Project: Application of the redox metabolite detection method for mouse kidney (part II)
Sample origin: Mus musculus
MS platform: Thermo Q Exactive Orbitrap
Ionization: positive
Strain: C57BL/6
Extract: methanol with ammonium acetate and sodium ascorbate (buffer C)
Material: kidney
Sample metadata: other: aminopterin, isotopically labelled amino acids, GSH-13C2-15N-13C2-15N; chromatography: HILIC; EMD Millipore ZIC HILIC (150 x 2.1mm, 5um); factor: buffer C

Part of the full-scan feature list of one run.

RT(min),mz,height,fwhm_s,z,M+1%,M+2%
5.82,186.112,6.8e5,16,-,-,-
5.82,119.085,6.4e5,12,-,-,-
5.82,163.073,5.6e5,22,-,-,-
5.84,202.119,8.7e5,22,-,-,-
5.84,309.042,7.6e5,24,-,-,-
5.84,463.118,6.5e5,18,-,-,-
5.84,144.065,6.5e5,22,-,-,-
5.84,373.062,4.4e5,19,-,-,-
5.84,313.052,3.4e5,32,-,-,-
5.84,100.112,3.0e5,26,-,-,-
5.84,194.085,2.9e5,12,-,-,-
5.84,372.151,2.9e5,16,-,-,-
5.84,415.266,2.2e5,10,-,-,-
5.84,139.052,1.9e5,9,-,-,-
5.86,205.121,8.3e5,19,-,-,-
5.86,85.028,7.7e5,13,-,-,-
5.86,137.050,7.3e5,22,-,-,-
5.86,342.177,6.7e5,19,-,-,-
5.86,119.035,3.4e5,25,-,-,-
5.86,137.089,3.2e5,19,-,-,-
5.86,158.045,2.7e5,12,-,-,-
5.86,190.082,2.3e5,22,-,-,-
5.89,270.085,9.0e5,28,-,-,-
5.89,334.124,3.8e5,16,-,-,-
5.89,303.191,3.1e5,18,-,-,-
5.89,581.133,2.8e5,16,-,-,-
5.89,710.138,2.4e5,13,-,-,-
5.89,174.128,2.1e5,96,-,-,-
5.91,688.156,1.0e6,24,-,-,-
5.91,204.046,4.5e5,16,-,-,-
5.91,207.130,2.9e5,15,-,-,-
5.91,474.121,2.2e5,15,-,-,-
5.94,85.028,7.6e5,12,-,-,-
5.94,194.158,5.3e5,10,-,-,-
5.94,233.113,2.6e5,13,-,-,-
5.96,102.091,1.9e5,22,-,-,-
5.99,118.101,8.8e5,13,-,-,-
5.99,400.183,6.6e5,21,-,-,-
5.99,191.175,5.8e5,21,-,-,-
5.99,356.279,3.6e5,373,-,-,-
6.01,118.070,9.4e5,6,-,-,-
6.01,310.059,2.6e5,28,-,-,-
6.04,198.087,1.1e6,18,-,-,-
6.04,219.097,9.5e5,10,-,-,-
6.04,539.173,2.9e5,18,-,-,-
6.06,267.133,5.8e5,13,-,-,-
6.06,236.162,5.7e5,16,-,-,-
6.06,352.244,4.1e5,9,-,-,-
6.08,381.086,9.6e5,13,-,-,-
6.08,176.139,4.9e5,21,-,-,-
6.08,300.084,3.8e5,12,-,-,-
6.11,140.068,6.3e5,21,-,-,-
6.11,285.083,4.7e5,9,-,-,-
6.11,176.038,4.6e5,26,-,-,-
6.13,123.055,4.3e5,40,-,-,-
6.16,418.139,4.3e5,6,-,-,-
6.16,273.071,2.9e5,15,-,-,-
6.18,104.053,7.9e5,15,-,-,-
6.18,372.151,4.3e5,12,-,-,-
6.21,210.061,5.7e5,55,-,-,-
6.21,479.150,4.2e5,7,-,-,-
6.21,163.133,2.8e5,93,-,-,-
6.23,187.126,4.6e5,381,-,-,-
6.23,181.097,4.6e5,19,-,-,-
6.23,231.097,3.0e5,31,-,-,-
6.23,497.134,2.9e5,7,-,-,-
6.23,151.058,2.8e5,7,-,-,-
6.23,304.248,1.8e5,16,-,-,-
6.23,174.128,1.7e5,101,-,-,-
6.23,91.769,1.5e5,10,-,-,-
6.26,275.069,8.2e5,19,-,-,-
6.26,218.139,3.8e5,21,-,-,-
6.26,421.335,2.4e5,96,-,-,-
6.26,760.585,2.2e5,77,-,-,-
6.26,341.135,1.8e5,12,-,-,-
6.28,331.057,5.9e5,15,-,-,-
6.28,119.086,5.3e5,53,-,-,-
6.28,227.043,2.9e5,10,-,-,-
6.28,195.123,2.6e5,83,-,-,-
6.28,185.092,2.2e5,49,-,-,-
6.28,171.076,2.0e5,10,-,-,-
6.31,234.145,7.1e5,12,-,-,-
6.31,218.113,5.5e5,55,-,-,-
6.31,420.319,3.9e5,393,-,-,-
6.31,391.284,3.1e5,117,-,-,-
6.31,277.103,2.9e5,21,-,-,-
6.31,227.079,2.3e5,7,-,-,-
6.31,243.053,2.3e5,10,-,-,-
6.31,159.092,2.3e5,9,-,-,-
6.31,146.060,2.2e5,6,-,-,-
6.31,90.055,1.3e5,16,-,-,-
6.33,359.145,1.0e6,13,-,-,-
6.33,172.060,9.0e5,13,-,-,-
6.33,225.087,9.0e5,18,-,-,-
6.33,161.092,4.6e5,16,-,-,-
6.33,286.139,3.7e5,19,-,-,-
6.33,867.191,2.9e5,15,-,-,-
6.33,219.174,2.6e5,105,-,-,-
6.33,342.118,2.3e5,13,-,-,-
6.33,152.128,2.2e5,104,-,-,-
6.33,807.572,2.1e5,12,-,-,-
6.33,347.031,2.0e5,7,-,-,-
6.33,353.120,2.0e5,87,-,-,-
6.33,158.117,1.9e5,24,-,-,-
6.33,160.060,1.7e5,16,-,-,-
6.33,372.066,1.5e5,9,-,-,-
6.33,369.428,1.4e5,52,-,-,-
6.33,206.094,1.2e5,6,-,-,-
6.35,387.176,7.3e5,13,1,26,-
6.35,166.086,4.7e5,41,-,-,-
6.35,792.590,3.5e5,71,1,61,-
6.35,279.159,2.5e5,150,-,-,-
6.35,129.066,2.3e5,25,-,-,-
6.35,378.114,2.1e5,16,-,-,-
6.35,407.269,1.8e5,67,-,-,-
6.35,436.342,1.7e5,50,-,-,-
6.35,396.170,1.4e5,16,-,-,-
6.35,86.060,1.4e5,19,-,-,-
6.35,272.125,1.3e5,16,-,-,-
6.35,360.201,1.3e5,9,-,-,-
6.35,184.181,9.4e4,80,-,-,-
6.38,162.022,6.0e5,24,-,-,-
6.38,236.998,2.4e5,39,-,-,-
6.38,252.073,1.9e5,15,-,-,-
6.38,758.569,1.7e5,55,-,-,-
6.38,334.124,1.7e5,12,-,-,-
6.38,193.054,1.4e5,39,-,-,-
6.38,251.139,1.3e5,15,-,-,-
6.38,426.186,1.2e5,15,-,-,-
6.38,121.069,9.2e4,9,-,-,-
6.38,620.166,8.7e4,45,-,-,-
6.38,232.118,8.1e4,15,-,-,-
6.38,236.113,7.9e4,18,-,-,-
6.40,182.104,5.4e5,6,-,-,-
6.40,406.209,4.6e5,16,1,24,-
6.40,176.128,4.3e5,21,-,-,-
6.40,361.040,3.0e5,18,-,-,-
6.40,262.165,2.4e5,15,-,-,-
6.40,200.164,1.6e5,96,-,-,-
6.40,512.175,1.6e5,21,-,-,-
6.40,164.080,1.5e5,6,-,-,-
6.40,207.080,1.4e5,16,-,-,-
6.40,138.076,1.1e5,16,-,-,-
6.40,152.071,1.1e5,16,-,-,-
6.40,340.394,9.5e4,25,-,-,-
6.40,343.113,9.3e4,16,-,-,-
6.40,123.117,9.1e4,12,-,-,-
6.40,126.066,8.6e4,12,-,-,-
6.40,159.149,8.4e4,39,-,-,-
6.43,139.050,7.9e5,15,-,-,-
6.43,256.092,3.9e5,19,-,-,-
6.43,316.175,3.7e5,19,-,-,-
6.43,114.055,1.0e5,15,-,-,-
6.43,253.065,1.0e5,10,-,-,-
6.43,166.107,9.4e4,52,-,-,-
6.43,231.170,8.3e4,18,-,-,-
6.43,313.046,7.2e4,16,-,-,-
6.45,512.158,1.9e5,19,-,-,-
6.45,445.179,1.9e5,22,-,-,-
6.45,315.166,1.1e5,34,-,-,-
6.45,572.488,9.9e4,43,-,-,-
6.45,227.064,9.0e4,15,-,-,-
6.45,113.060,8.0e4,34,-,-,-
6.45,105.954,8.0e4,6,-,-,-
6.45,365.193,7.9e4,15,-,-,-
6.45,306.118,7.8e4,16,-,-,-
6.45,606.110,7.7e4,10,-,-,-
6.45,324.192,7.5e4,10,-,-,-
6.48,205.082,5.9e5,46,-,-,-
6.48,136.043,3.7e5,18,-,-,-
6.48,203.139,2.5e5,18,-,-,-
6.48,199.063,2.4e5,18,-,-,-
6.48,222.043,2.3e5,22,-,-,-
6.48,619.164,2.2e5,83,-,-,-
6.48,319.136,1.7e5,18,-,-,-
6.48,286.103,1.1e5,19,-,-,-
6.48,145.985,8.5e4,39,-,-,-
6.48,130.061,8.2e4,16,-,-,-
6.48,326.070,7.6e4,22,-,-,-
6.48,392.118,7.2e4,9,-,-,-
6.50,423.197,7.3e5,43,1,20,-
6.50,146.980,5.5e5,90,-,-,-
6.50,260.053,3.1e5,37,-,-,-
6.50,146.081,3.1e5,22,-,-,-
6.50,212.104,1.5e5,19,-,-,-
6.50,128.071,1.4e5,21,-,-,-
6.50,509.279,1.1e5,18,-,-,-
6.53,201.087,3.1e5,19,-,-,-
6.53,164.092,2.5e5,25,-,-,-
6.53,172.115,1.9e5,95,-,-,-
6.53,121.012,8.8e4,12,-,-,-
6.55,253.082,2.0e5,22,-,-,-
6.55,342.213,1.4e5,21,-,-,-
6.55,464.373,1.4e5,93,-,-,-
6.55,103.956,1.2e5,82,-,-,-
6.55,365.078,1.1e5,9,-,-,-
6.55,445.009,1.0e5,15,-,-,-
6.55,371.315,9.2e4,37,-,-,-
6.55,263.171,8.5e4,9,-,-,-
6.58,415.098,5.5e5,25,1,17,-
